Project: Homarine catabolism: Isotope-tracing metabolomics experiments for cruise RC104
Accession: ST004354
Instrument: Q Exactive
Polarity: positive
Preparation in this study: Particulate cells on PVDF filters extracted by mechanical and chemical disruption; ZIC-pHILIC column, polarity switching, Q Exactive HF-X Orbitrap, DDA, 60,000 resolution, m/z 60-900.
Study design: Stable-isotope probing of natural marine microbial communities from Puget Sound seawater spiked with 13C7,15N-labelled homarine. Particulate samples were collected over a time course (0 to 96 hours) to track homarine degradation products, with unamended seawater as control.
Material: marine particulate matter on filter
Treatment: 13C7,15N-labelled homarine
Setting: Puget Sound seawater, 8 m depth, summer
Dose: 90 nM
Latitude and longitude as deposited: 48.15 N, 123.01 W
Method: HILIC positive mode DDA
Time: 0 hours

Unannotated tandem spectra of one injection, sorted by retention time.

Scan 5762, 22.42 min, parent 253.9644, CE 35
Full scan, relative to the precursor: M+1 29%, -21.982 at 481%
strong (>30%): 212.9383 214.1430 230.9487 248.9467
medium (5-30%): 204.2072 253.9641
weak (<5%): 94.9762 133.0086 152.1824 153.9331 204.9159

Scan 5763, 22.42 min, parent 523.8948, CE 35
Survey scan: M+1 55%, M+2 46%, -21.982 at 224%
strong (>30%): 197.2286 203.7688 272.9613 378.9181
medium (5-30%): 62.9936 69.1011 205.8734 210.2364 324.2106

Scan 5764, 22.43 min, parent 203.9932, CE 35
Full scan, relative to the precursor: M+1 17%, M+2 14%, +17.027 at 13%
strong (>30%): 154.9980 173.0086 178.0141
medium (5-30%): 160.0034 180.9088 198.9878
weak (<5%): 180.9776

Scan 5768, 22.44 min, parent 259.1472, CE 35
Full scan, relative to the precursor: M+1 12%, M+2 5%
strong (>30%): 212.9762 212.9886 235.9921 236.0049
medium (5-30%): 194.9784 209.9675 212.9656 217.9942 230.9627 230.9872 230.9991 235.9708 248.9436 253.9682

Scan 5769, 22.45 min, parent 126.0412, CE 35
strong (>30%): 101.0253 102.0223 103.0257 119.0356 120.0326 121.0151 121.0359
medium (5-30%): 74.9358 84.0564 84.9604 85.0515 100.0249 118.0353 120.0142

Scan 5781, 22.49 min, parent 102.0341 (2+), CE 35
strong (>30%): 60.9584 97.0080
medium (5-30%): 56.9656 67.5106 74.0607 74.0971 78.9976 79.0184 88.0236 120.0238 120.0326

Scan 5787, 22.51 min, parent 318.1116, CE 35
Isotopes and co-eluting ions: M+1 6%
strong (>30%): 248.0437 290.0904 295.0958 313.1064
medium (5-30%): 219.0171 230.0332 254.0332 268.0487 270.0645 272.0438 272.0800 286.0588 288.0750 318.1127

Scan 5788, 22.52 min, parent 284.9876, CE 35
strong (>30%): 54.0014 97.0078 131.0111 168.9243 173.9929 212.9883

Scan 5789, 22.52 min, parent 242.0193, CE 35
strong (>30%): 195.9877 213.9983 218.9664 219.0037 237.0153
medium (5-30%): 194.9868 212.9876 212.9979 213.9888 218.8037 231.9997 236.9483 236.9680 237.0025

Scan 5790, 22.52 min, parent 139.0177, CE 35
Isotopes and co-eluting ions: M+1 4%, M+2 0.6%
strong (>30%): 56.9655
medium (5-30%): 97.9917 107.9097 116.0020 134.0127

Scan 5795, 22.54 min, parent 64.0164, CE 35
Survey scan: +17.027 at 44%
strong (>30%): 51.3427 51.8146 51.9205 54.6501 61.5366

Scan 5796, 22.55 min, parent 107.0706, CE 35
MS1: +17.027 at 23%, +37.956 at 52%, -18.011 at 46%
strong (>30%): 53.5300 57.9342 62.6106 91.0546 95.7473 103.6580

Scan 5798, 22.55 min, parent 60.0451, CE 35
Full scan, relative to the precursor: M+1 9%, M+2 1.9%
strong (>30%): 60.0451
weak (<5%): 60.0815

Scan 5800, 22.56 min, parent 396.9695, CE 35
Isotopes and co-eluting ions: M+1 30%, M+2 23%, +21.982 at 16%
strong (>30%): 192.9896 210.9992 216.0054 234.0168 239.0214 259.8658 370.8993 372.0616 378.8537
medium (5-30%): 112.0644 166.8536 171.1208

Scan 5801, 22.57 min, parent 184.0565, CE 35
strong (>30%): 117.0512 135.0615 137.9973 155.0068 156.0078 161.0131 161.0407 179.0238
medium (5-30%): 118.0352 136.0454 136.9964 143.0301 178.0229 179.0513

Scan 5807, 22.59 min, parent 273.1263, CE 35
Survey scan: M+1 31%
strong (>30%): 62.0141 115.9613 177.0378 190.9561 191.0296 217.7443 267.9581 268.9459

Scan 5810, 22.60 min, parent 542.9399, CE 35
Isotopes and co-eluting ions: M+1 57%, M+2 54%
strong (>30%): 216.1777 250.9794
medium (5-30%): 61.9700 62.9629 72.0864 72.1047 110.1293 152.0836 160.1313 162.0001 291.9605 301.9960 331.8531 340.9203

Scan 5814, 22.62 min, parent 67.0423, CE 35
strong (>30%): 52.6244 54.1938 59.1227 62.7275 63.6871 67.0424

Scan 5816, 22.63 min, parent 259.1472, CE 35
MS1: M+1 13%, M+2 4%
strong (>30%): 212.9763 212.9889 235.9920 236.0049
medium (5-30%): 78.9900 80.9155 194.9782 198.0289 209.9677 212.9655 230.9993 235.9711 253.9692 254.0146

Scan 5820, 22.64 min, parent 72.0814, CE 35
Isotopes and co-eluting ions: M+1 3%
strong (>30%): 72.0815
medium (5-30%): 55.0550 57.0581
weak (<5%): 56.0503

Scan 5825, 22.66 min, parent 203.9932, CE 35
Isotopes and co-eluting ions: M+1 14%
strong (>30%): 154.9981 178.0141
medium (5-30%): 136.9874 160.0033 173.0087 180.9086
weak (<5%): 198.9195

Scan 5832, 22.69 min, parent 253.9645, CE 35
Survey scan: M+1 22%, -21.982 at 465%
strong (>30%): 212.9382 230.9485 248.9467
medium (5-30%): 114.8730 167.7971 253.9642
weak (<5%): 61.0729 82.0513 194.1214

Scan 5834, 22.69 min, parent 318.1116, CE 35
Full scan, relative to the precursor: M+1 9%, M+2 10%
strong (>30%): 248.0436 290.0903 295.0958 313.1063
medium (5-30%): 219.0172 230.0331 254.0331 268.0486 270.0642 272.0438 272.0794 286.0587 288.0746 318.1120

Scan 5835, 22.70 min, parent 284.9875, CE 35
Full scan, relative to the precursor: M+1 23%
strong (>30%): 50.9577 69.0385 69.0471 69.0654 69.0997 91.8738 100.1311 128.9539 150.9761 158.9509 173.9924 192.9892 255.7713 256.9837

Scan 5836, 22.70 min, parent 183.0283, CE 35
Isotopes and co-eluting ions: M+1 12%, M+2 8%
strong (>30%): 136.9963 155.0068 178.0228
medium (5-30%): 160.0123
weak (<5%): 135.9997 154.0101

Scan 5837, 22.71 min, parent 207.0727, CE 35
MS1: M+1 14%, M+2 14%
strong (>30%): 143.0299 161.0409
medium (5-30%): 69.0950 118.0350 198.9709

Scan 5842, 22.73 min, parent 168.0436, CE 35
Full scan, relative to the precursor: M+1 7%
strong (>30%): 102.0223 120.0327 122.0120 145.0277 163.0382
medium (5-30%): 84.0120 140.0223 143.0487 168.0437
weak (<5%): 125.0380

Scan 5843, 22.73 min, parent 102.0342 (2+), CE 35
strong (>30%): 60.9584 97.0081
medium (5-30%): 56.9655 74.0608 74.0971 78.9976 79.0185 88.0236 120.0237 120.0327
weak (<5%): 76.5158

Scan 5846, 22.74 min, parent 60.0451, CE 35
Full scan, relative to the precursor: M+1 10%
strong (>30%): 60.0451
weak (<5%): 60.0815

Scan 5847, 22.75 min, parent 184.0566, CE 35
strong (>30%): 117.0511 135.0614 136.9964 137.9972 155.0067 156.0077 161.0406 179.0238
medium (5-30%): 118.0351 136.0454 143.0301 161.0134 161.0592 179.0512

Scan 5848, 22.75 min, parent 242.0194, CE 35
strong (>30%): 195.9877 213.9889 213.9982 218.9665 219.0040 237.0159
medium (5-30%): 151.9768 194.9863 210.9646 212.9980 231.9998 236.9475 236.9679 237.0033

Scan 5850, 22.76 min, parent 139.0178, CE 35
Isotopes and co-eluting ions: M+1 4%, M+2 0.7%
strong (>30%): 56.9656 116.0021
medium (5-30%): 59.0278 60.9982 72.9634 74.0400 90.0889 97.9918 134.0126

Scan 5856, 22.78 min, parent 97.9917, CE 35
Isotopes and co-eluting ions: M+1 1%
strong (>30%): 56.9656

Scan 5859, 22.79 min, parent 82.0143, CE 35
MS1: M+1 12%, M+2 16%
strong (>30%): 71.0298 80.0350
medium (5-30%): 77.0090
weak (<5%): 82.0144

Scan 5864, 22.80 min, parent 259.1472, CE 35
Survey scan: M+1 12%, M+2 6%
strong (>30%): 212.9762 212.9885 215.0928 215.1058 235.9920 236.0045
medium (5-30%): 194.9780 209.9678 212.9653 230.9329 230.9637 230.9987 235.9714 253.9694

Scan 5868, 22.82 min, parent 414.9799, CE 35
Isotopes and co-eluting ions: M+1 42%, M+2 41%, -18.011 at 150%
strong (>30%): 119.0856 251.9804
medium (5-30%): 57.9405 212.8832 227.0330 234.0166 269.9918 274.9496 274.9968 292.9576

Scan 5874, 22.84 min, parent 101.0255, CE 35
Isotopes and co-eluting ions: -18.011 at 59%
strong (>30%): 56.0503 59.0611 59.9616 72.0769 84.0688 101.0255
medium (5-30%): 69.0237

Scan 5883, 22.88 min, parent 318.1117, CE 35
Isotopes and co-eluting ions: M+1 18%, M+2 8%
strong (>30%): 248.0436 290.0903 295.0958 313.1064
medium (5-30%): 219.0172 230.0331 254.0332 268.0485 270.0641 272.0437 272.0800 286.0580 288.0743 318.1113

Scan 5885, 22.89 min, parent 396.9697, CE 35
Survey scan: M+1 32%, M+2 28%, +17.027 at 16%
strong (>30%): 69.8778 192.9898 211.0000 216.0054 219.0192 234.0153 344.0860 370.8995
medium (5-30%): 127.0133 146.0635 159.8355 252.0233 319.7879 388.0401

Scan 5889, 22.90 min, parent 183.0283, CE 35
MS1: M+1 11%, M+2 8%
strong (>30%): 136.9964 155.0068 160.0123 178.0228
weak (<5%): 154.0102

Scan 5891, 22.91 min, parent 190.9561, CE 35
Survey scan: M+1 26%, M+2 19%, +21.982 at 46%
strong (>30%): 190.9564
weak (<5%): 66.9782 72.0836 107.0940 117.0741 117.8943 118.9742

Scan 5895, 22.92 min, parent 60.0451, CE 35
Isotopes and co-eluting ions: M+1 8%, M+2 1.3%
strong (>30%): 60.0451
weak (<5%): 60.0815

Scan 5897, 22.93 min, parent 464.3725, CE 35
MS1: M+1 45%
strong (>30%): 72.1051 123.9974 127.0347 196.8583 203.8209 368.8982

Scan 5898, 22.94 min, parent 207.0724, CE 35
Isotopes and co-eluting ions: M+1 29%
strong (>30%): 100.0247 118.0352 143.0300
medium (5-30%): 51.0563 67.0548 110.8781 123.1600 134.8508 140.8618 165.1166 188.9227 198.9713

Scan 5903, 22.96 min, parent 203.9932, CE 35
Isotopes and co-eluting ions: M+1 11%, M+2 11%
strong (>30%): 154.9980 178.0141
medium (5-30%): 136.9877 173.0087 180.9088 198.9195
weak (<5%): 160.0035 198.9881

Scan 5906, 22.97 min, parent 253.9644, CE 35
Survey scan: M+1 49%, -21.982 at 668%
strong (>30%): 212.9382 230.9486 248.9468
medium (5-30%): 199.9289 253.9644
weak (<5%): 53.9179 135.9011

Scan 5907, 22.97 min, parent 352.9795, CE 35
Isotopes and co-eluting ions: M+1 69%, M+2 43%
strong (>30%): 192.9892 210.9999 216.0052 234.0153 239.0211
medium (5-30%): 69.0081 147.0928 161.0732 187.8225 220.0562 326.8860

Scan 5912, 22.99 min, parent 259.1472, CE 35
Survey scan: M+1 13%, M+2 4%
strong (>30%): 212.9761 212.9884 236.0044
medium (5-30%): 192.0031 194.9777 209.9676 212.9618 230.9333 230.9991 235.9711 235.9919 253.9675 253.9803 254.0148

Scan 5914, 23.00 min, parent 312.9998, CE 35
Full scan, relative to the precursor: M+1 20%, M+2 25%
strong (>30%): 91.0549 134.9990 153.0096 158.0150 176.0254 181.0310 199.0416 215.1025
medium (5-30%): 149.0230 214.9957 286.9065 289.9250 289.9414 307.9378

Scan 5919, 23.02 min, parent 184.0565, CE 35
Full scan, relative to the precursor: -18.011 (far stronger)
strong (>30%): 117.0511 135.0614 137.9973 155.0067 156.0077 161.0407 179.0238
medium (5-30%): 118.0351 136.0455 136.9963 143.0301 161.0134 161.0591 179.0511

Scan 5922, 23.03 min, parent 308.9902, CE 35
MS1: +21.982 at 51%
strong (>30%): 192.9894 210.9998 216.0054 234.0158
medium (5-30%): 64.0499 104.9812 153.8395 215.9722 239.0212

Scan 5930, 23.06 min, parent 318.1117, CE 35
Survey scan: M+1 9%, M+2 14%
strong (>30%): 248.0436 290.0904 295.0958 313.1064
medium (5-30%): 219.0171 230.0330 254.0331 268.0482 270.0644 272.0440 272.0799 286.0591 288.0748 318.1122

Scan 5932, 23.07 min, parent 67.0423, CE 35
strong (>30%): 50.0004 59.1879 67.0424

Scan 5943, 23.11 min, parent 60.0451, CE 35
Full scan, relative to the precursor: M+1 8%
strong (>30%): 60.0451
weak (<5%): 60.0815

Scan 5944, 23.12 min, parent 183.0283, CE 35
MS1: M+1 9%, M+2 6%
strong (>30%): 136.9964 155.0068 178.0228
medium (5-30%): 160.0123
weak (<5%): 135.9998 154.0103

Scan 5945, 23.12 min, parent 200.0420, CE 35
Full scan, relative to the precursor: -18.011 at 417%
strong (>30%): 135.9997 150.9765 154.0101 159.0157 177.0263 194.9868
medium (5-30%): 132.9661 134.9990 152.9742 153.0097 168.9871 176.0256 176.9805 200.0422

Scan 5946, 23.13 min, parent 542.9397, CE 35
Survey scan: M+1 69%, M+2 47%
strong (>30%): 250.9796 291.9609 340.9193
medium (5-30%): 56.9958 72.0059 90.9625 95.0115 119.1427 159.1795 172.0581 268.7348 463.0081 467.3303 521.2469

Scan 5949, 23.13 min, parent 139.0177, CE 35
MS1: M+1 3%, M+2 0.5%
strong (>30%): 56.9656 134.0125
medium (5-30%): 59.9769 63.9031 97.9918 116.0022 118.1325

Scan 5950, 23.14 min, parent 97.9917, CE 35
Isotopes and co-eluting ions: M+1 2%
strong (>30%): 56.9655

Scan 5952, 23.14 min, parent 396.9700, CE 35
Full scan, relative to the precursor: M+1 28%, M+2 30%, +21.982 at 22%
strong (>30%): 192.9900 211.0007 216.0056 227.0440 234.0160 326.8869
medium (5-30%): 76.9004 167.1366 172.1139 270.0450 274.9585 354.3390
